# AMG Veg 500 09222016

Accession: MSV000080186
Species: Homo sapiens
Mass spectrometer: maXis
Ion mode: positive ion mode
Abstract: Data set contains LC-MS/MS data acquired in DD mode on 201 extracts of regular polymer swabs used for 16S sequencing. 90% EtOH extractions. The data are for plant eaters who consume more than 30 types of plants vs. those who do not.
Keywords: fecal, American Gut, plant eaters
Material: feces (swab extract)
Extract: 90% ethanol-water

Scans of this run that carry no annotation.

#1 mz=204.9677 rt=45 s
strong (>30%): 82.9787 132.9621 139.9673 149.0134 161.0710 163.0289 177.0399 179.9939 183.0768 188.0742 196.9223 199.0181 200.9908
medium (5-30%): 119.0014 131.9783 179.0248 181.0383 181.9542

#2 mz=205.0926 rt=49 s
strong (>30%): 205.0923
medium (5-30%): 114.9742 125.0357 126.0459 161.0675 163.0287 176.9789 177.9597 181.0389 183.0831 183.1762 187.0329
weak (<5%): 121.0414 137.0603 148.0556 153.9593 161.0103 189.1218

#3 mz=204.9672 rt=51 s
strong (>30%): 90.9484 91.0208 126.0442 136.0770 148.0588 153.0733 161.0635 163.0295 164.0333 168.0872 172.9471 183.0789 186.9595 188.9035 189.0504 197.0684

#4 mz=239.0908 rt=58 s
strong (>30%): 239.0924
medium (5-30%): 119.0488 133.0868 168.0718 176.9887 197.0018 197.1275 200.1445 220.8859 221.1321 222.0741 232.8793
weak (<5%): 214.9209

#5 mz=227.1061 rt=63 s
strong (>30%): 227.1062
medium (5-30%): 74.9509 110.0724 113.9644 118.9423 126.9563 134.9622 140.9905 143.9401 151.1085 152.0563 159.9672 179.9568 181.9503 182.0838 184.0815 184.9839 207.0611

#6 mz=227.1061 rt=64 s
strong (>30%): 181.9516 205.0956 227.1075
medium (5-30%): 97.9692 117.9805 134.0876 137.0024 139.0515 139.0833 141.9996 146.9674 161.0613 170.9595 181.0346 184.9690 192.8920 204.9614 207.0506

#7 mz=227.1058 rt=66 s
strong (>30%): 227.1036
medium (5-30%): 94.9457 112.9772 114.9731 117.9807 118.9434 119.9754 131.9820 143.9637 145.0217 146.9598 153.0967 155.0237 181.9533 183.0797 199.0848 204.9693 205.0936

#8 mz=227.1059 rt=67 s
strong (>30%): 227.1079
medium (5-30%): 104.0751 111.0815 116.9447 118.9685 119.9713 142.9652 161.0630 163.0291 184.9680 186.9565 187.0244 189.0476 195.0895 202.9734 203.9388 205.0922 207.0585

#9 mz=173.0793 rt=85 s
strong (>30%): 173.0808
medium (5-30%): 108.9138 119.9537 128.9187 131.9286 148.9841 149.9374 149.9646 150.0165 155.9789 156.0156
weak (<5%): 149.0486

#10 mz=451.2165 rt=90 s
strong (>30%): 451.2185
medium (5-30%): 393.2106
weak (<5%): 115.9657 128.9866 190.1200 227.1976 228.0494 229.0497 309.8135 313.0041 354.9708 378.1540 391.2654 394.7603 395.8053 430.9315 434.9463 446.8014

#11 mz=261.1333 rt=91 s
strong (>30%): 261.1328
medium (5-30%): 110.9742 111.0433 136.9553 185.0813 189.9371 191.0317 195.9464 209.0068 219.0493 243.0849 245.1176 259.1160
weak (<5%): 191.8874

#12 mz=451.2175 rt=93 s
strong (>30%): 451.2146
medium (5-30%): 393.2073
weak (<5%): 93.0693 292.0955 293.8962 299.7812 306.8903 316.8926 317.1815 320.8762 325.8867 386.0225 388.8347 394.2091 403.8464 405.2060 407.8531 431.8010

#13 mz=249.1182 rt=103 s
strong (>30%): 249.1193
medium (5-30%): 113.9661 135.9474 154.0208 161.0654 163.0291 174.0711 179.0038 189.0437 190.0480 203.9438 207.0581 214.9356 223.9463 227.0631 227.1036
weak (<5%): 130.0643

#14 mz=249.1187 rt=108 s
strong (>30%): 249.1184
medium (5-30%): 100.9926 105.0737 110.0360 133.9702 146.0602 158.9976 161.0677 203.9432 205.0151 205.0379 206.1359 216.9320 220.0294 222.0037 224.9309 238.0369 247.2083

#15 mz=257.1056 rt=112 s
strong (>30%): 182.0600 204.0727 239.1524 257.1029
medium (5-30%): 107.0710 120.0282 133.0846 137.0382 181.0583 206.8904 215.0678 225.0776 226.0863 232.9319 236.0723 240.1256 247.0501 255.1534

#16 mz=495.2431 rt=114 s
strong (>30%): 495.2378
medium (5-30%): 437.2320
weak (<5%): 98.9760 117.0562 132.0874 140.0695 166.0583 251.0890 283.0866 292.0409 292.1919 311.2177 350.9024 380.1868 397.9611 431.8282 437.1950 466.4485

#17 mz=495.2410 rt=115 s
strong (>30%): 495.2430
medium (5-30%): 193.0714 232.0957 422.7777 437.2276
weak (<5%): 173.0871 250.8206 300.0621 304.1929 312.2263 324.2865 399.2327 420.7822 438.2510 451.8390 470.2098 472.1859 488.1428

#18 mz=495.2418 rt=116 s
strong (>30%): 495.2399
medium (5-30%): 437.2397
weak (<5%): 118.0715 136.1246 189.0388 226.9885 261.1016 315.1276 330.8386 388.1465 400.8712 413.0414 413.9253 428.2458 438.2263 447.7814 490.2984 493.2192

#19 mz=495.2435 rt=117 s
strong (>30%): 495.2423
medium (5-30%): 437.2332
weak (<5%): 97.1002 167.1120 176.1036 219.9292 290.0258 296.8814 308.8116 326.0575 330.1209 331.2198 345.1602 389.1939 436.4675 452.1940 477.4451 482.0739

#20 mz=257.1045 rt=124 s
strong (>30%): 147.0403 205.0171 257.1070
medium (5-30%): 126.0456 126.9915 135.9753 160.0514 168.9257 182.9455 210.0777 214.9216 224.0333 230.8769 234.0869 234.7517 247.0175 248.8831 253.0535

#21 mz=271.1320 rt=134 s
strong (>30%): 271.1313
medium (5-30%): 163.0304 207.0567 251.0795
weak (<5%): 139.0525 145.0204 148.0628 153.1259 175.0562 183.0801 189.0403 205.0357 205.0929 227.1088 233.0712 247.0330 249.1145 250.1311

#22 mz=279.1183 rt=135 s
strong (>30%): 147.0386 160.0460 176.9863 179.0032 182.0607 204.0728 205.0153 249.0442 279.1195
medium (5-30%): 89.0579 132.9581 134.9729 148.0427 160.9870 205.0729 223.0299 235.0936 257.1075

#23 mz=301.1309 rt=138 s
strong (>30%): 89.0609 138.0366 147.0394 160.0469 179.0016 182.0608 204.0729
medium (5-30%): 134.9715 159.0485 160.9883 205.0135 219.0329 226.0897 227.0861 249.0405 256.1065 263.0592 293.0694

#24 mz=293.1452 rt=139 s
strong (>30%): 293.1454
medium (5-30%): 145.0191 163.0320 181.0373 189.0424 207.0553 233.0763 251.0832 277.0987
weak (<5%): 100.9956 113.0359 115.9589 119.0018 161.0675 183.0786 225.0636 271.1324 289.9055

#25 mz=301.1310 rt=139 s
strong (>30%): 147.0393 160.0453 160.9858 178.9993 182.0606 204.0736 205.0148 249.0459 293.0678 301.1341
medium (5-30%): 89.0591 116.9646 132.9582 134.9742 138.0341 202.9988 223.0264 235.0921

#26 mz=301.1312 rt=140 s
strong (>30%): 134.9758 138.0343 147.0403 160.0483 179.0014 182.0596 204.0745 205.0177 223.0289 249.0432 293.0702 301.1306
medium (5-30%): 89.0605 116.9636 139.0538 146.0405 183.0665 235.0914

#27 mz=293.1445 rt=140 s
strong (>30%): 293.1448
medium (5-30%): 145.0176 161.0668 163.0305 181.0409 207.0520 233.0675 251.0824 277.0994
weak (<5%): 89.0587 100.9926 139.0543 174.0760 183.0766 189.0443 225.0669 240.1157 249.1194

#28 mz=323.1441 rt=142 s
strong (>30%): 147.0391 160.0464 179.0015 204.0744 205.0167 249.0419
medium (5-30%): 89.0605 116.9639 133.0856 138.0326 164.0699 182.0599 182.0811 223.0258 226.0838 235.0917 248.0333 293.0659

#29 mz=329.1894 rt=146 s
strong (>30%): 89.0600 133.0864 144.0787 177.1140
medium (5-30%): 90.0643 166.0892 188.1036 327.2032
weak (<5%): 120.0860 134.0902 178.1167 182.0838 282.8846

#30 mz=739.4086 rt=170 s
strong (>30%): 739.4080
weak (<5%): 133.0871 150.0910 177.1125 215.1280 225.1786 259.1519 551.3237 552.3057 559.3161 617.4033 668.5460 720.4310 735.4726 735.5054 736.4178 737.3348 737.4251

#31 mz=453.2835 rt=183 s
strong (>30%): 453.2835
medium (5-30%): 451.2626
weak (<5%): 81.0685 90.9489 91.0414 143.1036 147.1186 150.1034 165.0203 179.0992 190.0653 274.1732 299.0992 370.2245 393.1974 413.2179 445.2570 451.1906

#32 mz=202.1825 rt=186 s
strong (>30%): 174.1873 202.1799
medium (5-30%): 184.1692
weak (<5%): 86.0580 107.0842 139.0390 142.9656 145.1048 148.9760 175.1901 177.9562 185.1765

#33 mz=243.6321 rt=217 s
strong (>30%): 81.0683 123.1162 159.1187 184.1677
medium (5-30%): 124.1296 141.9958 147.1272 149.9835 173.0582 174.1776 185.0557 189.0031 189.0720 201.1296 212.1047 222.0997 232.1239 240.1044

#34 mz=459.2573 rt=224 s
strong (>30%): 459.2557
medium (5-30%): 129.0711 145.1049 165.0929 177.1195 183.1177 187.0195 190.1758 201.1263 237.0407 285.1783 285.9249 395.1236 435.1606 439.2608 442.1848 457.2794 457.3246

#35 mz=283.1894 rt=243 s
strong (>30%): 283.1910
medium (5-30%): 89.0627 100.0773 139.1104 141.0923 160.9546 163.1510 169.9790 176.0667 195.0168 208.8922 212.2049 223.0410 248.0349 259.8992

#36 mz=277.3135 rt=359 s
strong (>30%): 95.0699 277.3130
medium (5-30%): 81.0879 96.0738
weak (<5%): 81.0523 83.0673

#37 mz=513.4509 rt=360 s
strong (>30%): 513.4510
medium (5-30%): 275.1703
weak (<5%): 231.1348 276.1715 283.3257 455.4360 456.4328

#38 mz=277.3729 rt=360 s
strong (>30%): 95.0905
medium (5-30%): 81.0668 96.0951 109.1102
weak (<5%): 79.0885 81.1055 91.0932 93.1119

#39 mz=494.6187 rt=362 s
strong (>30%): 89.0983 133.1440 177.1915 239.2509 477.5841
medium (5-30%): 81.1046 83.1190 85.9179 95.1258 134.1426 178.2003 221.2396 240.2437 243.2255 282.2932 283.1807 283.2825 343.3411

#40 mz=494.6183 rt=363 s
strong (>30%): 89.0991 95.1260 133.1432 477.5855
medium (5-30%): 80.0908 81.1028 87.0822 95.0919 109.1492 123.1656 125.1509 177.1917 239.2536 243.2285 253.2422 283.2944 283.3284 422.3906

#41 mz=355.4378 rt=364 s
strong (>30%): 95.0899 113.1088
medium (5-30%): 95.1268
weak (<5%): 96.0947 114.1131 119.1393 121.1562

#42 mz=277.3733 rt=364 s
strong (>30%): 95.0894
medium (5-30%): 81.1040 97.1072 133.1570 159.1855 171.2186
weak (<5%): 79.0887 95.1252

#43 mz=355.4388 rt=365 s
strong (>30%): 95.0900 113.1093
medium (5-30%): 87.0806 95.1276 107.1301
weak (<5%): 81.1037 105.1180 121.1535

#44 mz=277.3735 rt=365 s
strong (>30%): 95.0918
medium (5-30%): 81.0710 93.1085 96.0924 145.1650 149.0897 149.1949 150.1559

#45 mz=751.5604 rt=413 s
strong (>30%): 199.1709 227.2022
medium (5-30%): 200.1744 228.2054

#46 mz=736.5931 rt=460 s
strong (>30%): 227.2020 736.5938
medium (5-30%): 171.1385 228.2052 283.2653
weak (<5%): 199.1706 255.2354 284.2677 367.3600

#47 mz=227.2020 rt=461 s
strong (>30%): 227.2002
medium (5-30%): 83.0873 151.0780 194.8121

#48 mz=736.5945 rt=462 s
strong (>30%): 227.2023 367.3592 736.5953
medium (5-30%): 133.0851 143.1064 171.1396 199.1746 228.2082 311.2979
weak (<5%): 85.1028 116.0667 184.0750 199.1396 221.1419 255.2334 256.2331 309.2841 312.2969

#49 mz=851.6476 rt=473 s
strong (>30%): 171.1394 199.1709 227.2028 255.2331 283.2651 311.2959
medium (5-30%): 172.1423 228.2045 256.2377 284.2681 312.2995 848.7162
weak (<5%): 849.7266

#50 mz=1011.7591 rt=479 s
strong (>30%): 227.2023 255.2340 283.2650
medium (5-30%): 228.2065 256.2377 284.2691

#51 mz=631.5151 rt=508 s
strong (>30%): 227.2020 255.2337
medium (5-30%): 199.1713 228.2046 256.2367 283.2650

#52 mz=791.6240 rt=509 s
strong (>30%): 227.2019 255.2334 283.2646
medium (5-30%): 228.2054 256.2371 284.2686

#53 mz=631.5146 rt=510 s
strong (>30%): 199.1711 227.2020 255.2333 283.2660
medium (5-30%): 171.1405 200.1737 228.2047 256.2361 284.2663 311.2963

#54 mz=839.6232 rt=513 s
strong (>30%): 839.6240
medium (5-30%): 227.2023 309.2810 836.6818 837.6866
weak (<5%): 117.0931 228.2062 255.2360 283.2642 310.2842 311.2881 557.3684 835.6755

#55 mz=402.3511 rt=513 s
strong (>30%): 137.0614 402.3503
medium (5-30%): 121.0656 136.0527 138.0663 163.0747 177.0924 191.1108
weak (<5%): 97.1046 109.0639 120.0553 131.0896 133.0657 150.0692 151.0793 192.1200 400.3710 400.3996

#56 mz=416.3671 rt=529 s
strong (>30%): 151.0768 416.3681
medium (5-30%): 123.0807 150.0687 152.0808 177.0931 191.1091
weak (<5%): 95.0862 205.1228

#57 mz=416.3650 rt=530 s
strong (>30%): 151.0760 416.3653
medium (5-30%): 150.0683 152.0798 191.1079
weak (<5%): 122.0726 123.0807 177.0921 205.1234

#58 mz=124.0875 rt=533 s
strong (>30%): 124.0873
medium (5-30%): 83.0624

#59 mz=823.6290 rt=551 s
strong (>30%): 823.6299
medium (5-30%): 820.6884 821.6899
weak (<5%): 227.2007 255.2338 256.2363 278.2263 283.2646 309.2816 310.2841 311.2955 541.3712 819.6771

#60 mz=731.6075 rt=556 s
strong (>30%): 227.2024 255.2335 283.2654 311.2968
medium (5-30%): 228.2047 256.2377 284.2662 312.2994

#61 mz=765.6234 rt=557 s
strong (>30%): 765.6228
weak (<5%): 95.0460 102.1308 119.0891 168.9374 283.2625 284.2746 309.2858 311.2935 312.2927 313.2947 663.4527 664.4599 761.5288 762.5961 762.6257 763.3278 763.6395

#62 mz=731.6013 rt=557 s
strong (>30%): 227.2014 255.2331 283.2644 311.2950
medium (5-30%): 228.2055 256.2356 284.2691 312.2993

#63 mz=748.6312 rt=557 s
strong (>30%): 227.2024 255.2341 283.2647 311.2963 748.6282
medium (5-30%): 228.2068 256.2355 284.2675 312.3008 709.3828
weak (<5%): 313.3007 711.3904

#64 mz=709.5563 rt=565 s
strong (>30%): 709.5616
weak (<5%): 228.2022 284.1635 309.2829 311.3048 318.3351 407.3552 427.2995 481.3522 519.4386 595.3350 663.4321 688.6445 692.6501 705.5937 707.3062 707.4164 707.4593

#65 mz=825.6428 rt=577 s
strong (>30%): 825.6445
weak (<5%): 264.1985 283.2630 284.2632 285.2754 309.2754 310.7578 542.3797 569.4153 570.4074 571.4252 693.3293 710.1065 737.5964 776.3704 821.6784 822.6830 823.6266

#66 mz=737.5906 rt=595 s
strong (>30%): 737.5914
weak (<5%): 200.0112 283.2635 295.0687 309.2764 311.2918 312.2992 459.2919 481.3486 735.4481 735.4818

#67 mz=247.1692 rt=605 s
strong (>30%): 124.0869
medium (5-30%): 107.0577 125.0901 148.0862 165.1108 189.1165 206.1252

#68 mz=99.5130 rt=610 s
strong (>30%): 87.0053 96.0089 97.0091
medium (5-30%): 75.9421 88.0063

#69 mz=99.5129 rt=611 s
strong (>30%): 97.0099
medium (5-30%): 78.9968 87.0051 88.0050 96.0101 96.9210 98.0100

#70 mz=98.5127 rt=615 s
strong (>30%): 87.0051 96.0109
medium (5-30%): 86.0081 95.0140 97.0100
weak (<5%): 77.0016 88.0064 90.9491

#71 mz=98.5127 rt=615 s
strong (>30%): 87.0049 95.0127 96.0098
medium (5-30%): 78.0014 88.0030 88.0235

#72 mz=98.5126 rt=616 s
strong (>30%): 87.0047 96.0099
medium (5-30%): 86.0069 86.9156 88.0247 95.0135 97.0087
weak (<5%): 87.0339

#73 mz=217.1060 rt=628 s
strong (>30%): 217.1066
medium (5-30%): 113.9607 114.9706 124.9805 125.9649 133.0014 147.9929 155.9741 163.9729 168.9397 175.9757 189.1608 193.9876 198.2183 200.9850 204.9706 206.9403 214.8977

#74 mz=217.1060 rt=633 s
strong (>30%): 217.1032
medium (5-30%): 114.9734 117.9400 120.9592 125.0058 133.9177 142.9680 143.9490 146.9802 147.9673 147.9837 149.9598 166.9810 186.9322 192.9743 193.9885 197.9031
weak (<5%): 135.9441
